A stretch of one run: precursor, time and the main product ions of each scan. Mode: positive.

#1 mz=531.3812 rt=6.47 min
intermediate (10 to 50%): 525.290, 523.338, 469.351, 451.266, 319.243, 289.162, 232.131, 191.092, 177.110, 166.099, 135.084, 133.086, 89.060
dominant (over 50%): 531.382

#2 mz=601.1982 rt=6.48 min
minor (up to 10%): 564.260, 519.372, 518.370, 487.255, 479.170, 300.263, 155.067, 133.090, 115.077
intermediate (10 to 50%): 565.371, 439.519, 381.090, 233.075
dominant (over 50%): 601.202

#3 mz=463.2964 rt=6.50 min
intermediate (10 to 50%): 461.314, 461.287, 443.291, 377.218, 288.682, 283.173, 177.113, 133.086, 111.088, 109.100, 97.102, 85.102
dominant (over 50%): 463.298, 89.060

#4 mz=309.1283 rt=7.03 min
minor (up to 10%): 306.312, 289.146, 245.116, 229.056, 211.164, 197.116, 195.134, 170.153, 167.104, 123.117, 109.119, 109.099
intermediate (10 to 50%): 307.258
dominant (over 50%): 309.130

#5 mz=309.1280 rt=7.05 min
minor (up to 10%): 307.265, 287.037, 277.220, 273.180, 264.138, 223.170, 195.136, 177.125, 177.091, 108.072, 107.086, 95.089, 79.054
dominant (over 50%): 309.130

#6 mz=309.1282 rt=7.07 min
minor (up to 10%): 307.261, 305.090, 249.183, 200.858, 178.166, 164.147, 163.110, 151.147, 137.131, 123.118, 117.094, 109.101, 95.083
dominant (over 50%): 309.129

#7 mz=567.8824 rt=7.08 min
intermediate (10 to 50%): 439.261, 298.169, 291.195, 285.274, 237.110, 178.115, 177.113, 144.078
dominant (over 50%): 567.886, 419.226, 377.216, 197.224, 133.085, 89.059

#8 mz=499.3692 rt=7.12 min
intermediate (10 to 50%): 499.372, 497.344, 490.855, 395.734, 333.185, 289.155, 285.280, 155.182, 117.091
dominant (over 50%): 493.328, 491.365, 177.111, 133.085, 89.059

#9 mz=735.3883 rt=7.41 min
minor (up to 10%): 732.495, 731.521, 714.309, 704.697, 635.463, 634.457, 616.439, 500.360, 391.296, 287.144, 217.103, 85.119
intermediate (10 to 50%): 615.449
dominant (over 50%): 735.392

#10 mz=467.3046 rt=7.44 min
intermediate (10 to 50%): 456.320, 426.118, 421.233, 351.209, 349.191, 254.146, 198.104, 134.093, 133.085, 131.071, 127.150, 89.060, 85.101
dominant (over 50%): 467.310

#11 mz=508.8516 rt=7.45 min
intermediate (10 to 50%): 500.839, 395.234, 359.264, 303.145, 298.248, 264.206, 210.127, 117.092
dominant (over 50%): 501.858, 493.406, 473.798, 427.335, 177.112, 133.086

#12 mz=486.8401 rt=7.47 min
intermediate (10 to 50%): 297.043, 289.164, 267.160
dominant (over 50%): 478.335, 391.312, 373.709, 283.166, 195.131, 188.104, 177.110, 135.101, 133.087, 127.147, 89.058

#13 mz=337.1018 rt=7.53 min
intermediate (10 to 50%): 123.074
dominant (over 50%): 337.105

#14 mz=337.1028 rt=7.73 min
minor (up to 10%): 334.986, 315.805
intermediate (10 to 50%): 335.216, 335.180, 321.814, 321.318, 319.205, 318.302, 318.159, 273.038, 249.107, 186.994, 167.189
dominant (over 50%): 337.104

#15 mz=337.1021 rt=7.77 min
minor (up to 10%): 335.179, 298.127, 174.116, 101.059
intermediate (10 to 50%): 257.132
dominant (over 50%): 337.104

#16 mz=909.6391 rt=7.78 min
minor (up to 10%): 907.698, 906.701, 905.698, 897.873, 750.429, 743.386, 724.037, 582.413, 574.324, 461.784, 457.842, 147.120, 115.105
dominant (over 50%): 909.643

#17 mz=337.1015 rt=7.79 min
minor (up to 10%): 335.174, 319.874, 319.279, 318.881, 317.233, 289.833, 277.153, 198.881
dominant (over 50%): 337.104

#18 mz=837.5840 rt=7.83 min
intermediate (10 to 50%): 797.800, 676.552, 672.513, 671.517, 630.581, 581.420, 574.335, 496.283, 267.144, 239.126, 231.174, 193.124, 189.108
dominant (over 50%): 837.591

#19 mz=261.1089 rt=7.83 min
intermediate (10 to 50%): 244.163, 236.899, 80.945
dominant (over 50%): 261.108

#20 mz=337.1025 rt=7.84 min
minor (up to 10%): 335.341, 333.836, 304.871, 279.134, 269.137, 257.191
dominant (over 50%): 337.104

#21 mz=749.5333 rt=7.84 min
minor (up to 10%): 746.597, 745.582, 699.669, 690.654, 630.467, 579.329, 575.563, 487.310, 337.708, 297.239, 242.108, 221.071, 173.078
dominant (over 50%): 749.540

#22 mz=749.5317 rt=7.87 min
minor (up to 10%): 746.581, 688.065, 670.965, 561.375, 507.351, 506.764, 289.092, 245.135, 192.165, 97.101
intermediate (10 to 50%): 466.806, 415.943, 117.097
dominant (over 50%): 749.537

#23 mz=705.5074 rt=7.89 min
minor (up to 10%): 703.557, 612.407, 585.433, 555.869, 505.337, 471.305, 460.097, 447.300, 435.256, 273.167, 251.165, 217.154
intermediate (10 to 50%): 184.073
dominant (over 50%): 705.514

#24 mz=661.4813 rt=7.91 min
minor (up to 10%): 448.303, 405.298, 383.146, 313.192, 293.225, 283.271, 177.118, 157.130, 115.076
intermediate (10 to 50%): 571.328, 487.306, 389.252, 175.135
dominant (over 50%): 661.488

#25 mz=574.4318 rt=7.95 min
dominant (over 50%): 554.452, 545.350, 528.965, 391.336, 337.102, 301.276, 283.273, 281.070, 261.105, 202.898, 177.112, 171.108, 160.973, 152.030

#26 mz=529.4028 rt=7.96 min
minor (up to 10%): 527.344, 510.393, 495.326, 487.323, 450.396, 450.341, 449.370, 351.989, 343.319, 290.055, 222.129, 177.115
intermediate (10 to 50%): 334.084
dominant (over 50%): 529.406

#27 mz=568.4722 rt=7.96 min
intermediate (10 to 50%): 551.447, 551.398, 536.996, 529.249, 390.265, 313.344, 285.222, 283.170, 282.256, 226.958, 177.114, 161.117, 133.083
dominant (over 50%): 568.479

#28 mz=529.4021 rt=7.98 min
minor (up to 10%): 450.383, 449.409, 449.384, 443.114, 375.663, 283.217, 283.177, 271.215, 237.153, 199.095
intermediate (10 to 50%): 331.036, 232.071, 151.091
dominant (over 50%): 529.405

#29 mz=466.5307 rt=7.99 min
intermediate (10 to 50%): 451.356, 440.088, 433.317, 426.430, 419.367, 329.173, 270.212, 267.280, 242.274, 161.132, 153.117, 133.064, 89.094
dominant (over 50%): 466.536

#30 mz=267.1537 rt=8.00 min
intermediate (10 to 50%): 250.149, 224.821
dominant (over 50%): 209.870, 208.163

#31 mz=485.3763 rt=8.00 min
minor (up to 10%): 387.281, 339.100, 332.176, 211.122, 193.011, 173.083, 117.095
intermediate (10 to 50%): 438.320, 271.333, 175.125, 174.160, 173.153, 115.110
dominant (over 50%): 485.383

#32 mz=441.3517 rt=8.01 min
minor (up to 10%): 438.724, 407.265, 397.955
intermediate (10 to 50%): 424.447, 415.262, 363.683, 361.325, 354.813, 255.230, 216.102, 211.093, 199.149
dominant (over 50%): 441.358

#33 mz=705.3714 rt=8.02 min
intermediate (10 to 50%): 703.361, 693.425, 681.135, 678.991, 621.412, 606.375, 585.437, 233.178, 162.904, 117.089, 116.078, 101.101
dominant (over 50%): 705.380, 184.075

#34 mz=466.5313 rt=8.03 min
minor (up to 10%): 463.662, 463.049, 462.531, 262.110
intermediate (10 to 50%): 464.438, 443.261, 261.278, 251.123, 242.293
dominant (over 50%): 466.537

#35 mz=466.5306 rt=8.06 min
minor (up to 10%): 406.304, 337.341, 267.156, 184.849
intermediate (10 to 50%): 439.728, 404.700, 399.875, 283.173, 206.992
dominant (over 50%): 466.535

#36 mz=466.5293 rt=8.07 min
minor (up to 10%): 385.289, 352.932, 242.278, 175.001
intermediate (10 to 50%): 450.379, 438.728, 398.841, 397.077, 384.441, 302.058, 252.881, 225.045, 129.050
dominant (over 50%): 466.533

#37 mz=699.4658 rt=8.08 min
intermediate (10 to 50%): 697.505, 696.987, 689.983, 688.972, 603.442, 541.394, 311.283, 233.169, 184.075, 175.134, 157.120, 157.103, 99.081
dominant (over 50%): 699.475

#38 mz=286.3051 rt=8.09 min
intermediate (10 to 50%): 284.294, 280.920, 263.899, 263.873, 251.903, 243.884, 242.973, 241.108, 240.252, 215.891, 214.066, 115.063, 113.061
dominant (over 50%): 286.306

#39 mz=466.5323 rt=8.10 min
minor (up to 10%): 445.272, 431.818, 418.873, 407.321, 383.313, 256.102, 243.050, 213.172, 212.969
intermediate (10 to 50%): 464.379, 223.152, 175.033, 158.963
dominant (over 50%): 466.534

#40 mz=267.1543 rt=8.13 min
dominant (over 50%): 161.132, 113.057, 109.107

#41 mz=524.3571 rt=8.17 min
intermediate (10 to 50%): 522.498, 382.257, 307.254, 174.165, 165.153, 157.123, 117.088, 116.103, 81.031
dominant (over 50%): 524.358, 522.596, 273.163, 173.150, 157.088

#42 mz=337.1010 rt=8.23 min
minor (up to 10%): 281.114
intermediate (10 to 50%): 335.219, 335.141, 274.103, 133.976
dominant (over 50%): 337.105

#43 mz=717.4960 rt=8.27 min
intermediate (10 to 50%): 505.340, 390.248, 380.242, 331.204, 270.706, 175.129, 118.097, 115.072, 101.095, 81.973
dominant (over 50%): 621.416, 291.216, 233.172, 117.092

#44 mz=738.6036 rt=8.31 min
intermediate (10 to 50%): 738.610, 506.413, 466.303, 361.305, 309.134, 256.077, 233.172, 233.150, 175.134, 117.092, 115.076, 101.097, 99.083
dominant (over 50%): 145.123

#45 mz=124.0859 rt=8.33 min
intermediate (10 to 50%): 83.064
dominant (over 50%): 124.086

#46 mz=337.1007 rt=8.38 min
intermediate (10 to 50%): 303.312, 277.221, 244.908
dominant (over 50%): 335.183, 319.135, 318.890, 270.249, 244.108, 243.163, 215.891, 142.943, 139.149, 125.090, 109.101

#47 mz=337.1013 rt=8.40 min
minor (up to 10%): 267.137, 210.029
intermediate (10 to 50%): 321.313, 321.290, 319.191, 315.144, 254.832, 248.200, 193.199, 149.134, 116.944
dominant (over 50%): 337.106

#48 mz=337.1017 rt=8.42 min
minor (up to 10%): 335.215, 324.858, 303.297, 168.994, 156.175, 142.119, 138.180, 108.079, 75.918
intermediate (10 to 50%): 256.261, 177.162, 151.093
dominant (over 50%): 337.103

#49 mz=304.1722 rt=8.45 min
minor (up to 10%): 287.993, 237.801, 234.908
intermediate (10 to 50%): 289.157, 283.884, 279.902, 261.901, 256.900, 233.907, 217.885, 210.881, 138.909, 114.067
dominant (over 50%): 113.061

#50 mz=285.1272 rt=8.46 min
dominant (over 50%): 277.864, 270.281, 269.205, 266.285, 244.297, 243.109, 237.997, 233.901, 215.889, 192.870, 188.170, 115.966, 113.065, 84.082

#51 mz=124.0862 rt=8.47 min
intermediate (10 to 50%): 105.962
dominant (over 50%): 124.086

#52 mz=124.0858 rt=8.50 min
intermediate (10 to 50%): 124.038, 123.096, 123.080
dominant (over 50%): 124.085

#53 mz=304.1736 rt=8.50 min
intermediate (10 to 50%): 304.175, 287.155, 280.916, 279.925, 262.906, 261.890, 259.244, 253.917, 245.893, 244.891, 238.873, 164.027, 114.062
dominant (over 50%): 113.061

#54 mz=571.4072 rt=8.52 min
intermediate (10 to 50%): 569.567, 551.940, 411.386, 264.268, 233.175, 231.196, 214.164, 192.168, 175.129, 134.107, 101.099
dominant (over 50%): 173.149, 117.091, 115.111

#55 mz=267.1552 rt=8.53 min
intermediate (10 to 50%): 250.161, 249.148, 225.104, 178.051, 169.048, 152.131
dominant (over 50%): 267.157

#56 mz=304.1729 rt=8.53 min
intermediate (10 to 50%): 287.121, 279.912, 263.886, 261.911, 232.855, 230.872, 217.867, 162.909, 148.957, 119.087, 114.067
dominant (over 50%): 113.059

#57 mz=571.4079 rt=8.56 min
intermediate (10 to 50%): 528.629, 525.433, 503.308, 483.364, 369.263, 315.186, 290.248, 215.118, 174.155, 173.211
dominant (over 50%): 175.130, 173.151, 117.091, 115.111

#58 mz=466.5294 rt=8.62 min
minor (up to 10%): 423.274, 420.742, 308.950, 257.248
intermediate (10 to 50%): 388.768, 339.196, 321.098, 299.188, 299.133, 297.132, 267.154, 252.144, 225.048
dominant (over 50%): 466.536

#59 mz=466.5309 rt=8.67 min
minor (up to 10%): 447.283, 376.729
intermediate (10 to 50%): 464.121, 451.382, 447.999, 420.309, 419.068, 414.928, 389.982, 296.137, 239.148, 117.051
dominant (over 50%): 466.533

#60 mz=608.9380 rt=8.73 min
intermediate (10 to 50%): 608.944, 605.503, 325.268, 283.263, 273.199, 252.188, 248.190, 233.173, 157.123, 116.114
dominant (over 50%): 529.411, 173.153, 117.094, 115.112

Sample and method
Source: Homo sapiens
Mass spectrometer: maXis
Sample: time: Week 3; material: skin swab, upper back; clinical group: healthy; method: reverse phase C18, positive ESI, Maxis Impact II
Data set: Lululemon clothes study
Tags: clothes, beauty
Accession: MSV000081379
